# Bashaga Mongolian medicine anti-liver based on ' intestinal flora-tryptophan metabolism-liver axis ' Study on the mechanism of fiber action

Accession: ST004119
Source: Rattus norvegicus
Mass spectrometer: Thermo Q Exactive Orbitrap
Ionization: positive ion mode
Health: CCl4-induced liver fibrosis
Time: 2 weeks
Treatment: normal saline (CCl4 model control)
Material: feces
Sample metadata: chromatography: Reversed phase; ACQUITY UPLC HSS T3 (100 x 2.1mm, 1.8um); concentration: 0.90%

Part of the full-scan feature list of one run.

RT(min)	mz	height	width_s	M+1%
10.84	165.091	4.0e5	21	-
10.84	122.072	3.7e5	13	-
10.84	435.308	2.6e5	9	-
10.84	304.300	2.5e5	59	-
10.87	398.305	1.8e6	6	-
10.87	584.401	1.7e6	9	75
10.87	421.310	1.5e6	9	-
10.87	439.321	9.9e5	9	-
10.87	728.406	2.2e5	30	-
10.87	426.234	2.0e5	15	-
10.87	301.163	1.9e5	15	-
10.87	577.320	1.9e5	15	-
10.87	200.268	1.7e5	38	-
10.91	413.341	1.1e6	9	-
10.91	685.461	9.7e5	6	-
10.91	112.051	6.7e5	11	-
10.91	399.362	6.1e5	32	-
10.91	307.263	4.2e5	11	-
10.91	688.441	4.2e5	13	-
10.91	533.327	3.6e5	17	62
10.91	401.342	3.4e5	13	-
10.91	443.807	3.2e5	30	-
10.91	165.114	2.7e5	23	-
10.91	676.499	1.9e5	15	-
10.94	663.949	1.1e6	13	-
10.94	665.925	8.2e5	6	86
10.94	247.167	4.8e5	21	-
10.94	364.233	3.6e5	25	-
10.94	316.183	3.4e5	19	-
10.94	441.331	3.2e5	17	-
10.94	490.310	3.1e5	13	-
10.94	243.002	2.4e5	23	-
10.94	345.706	2.2e5	32	-
10.94	247.885	1.9e5	28	-
10.98	643.912	1.5e6	6	76
10.98	974.662	1.2e6	8	-
10.98	564.403	6.8e5	6	-
10.98	586.416	4.4e5	11	-
10.98	125.084	2.6e5	17	-
10.98	217.105	2.3e5	25	-
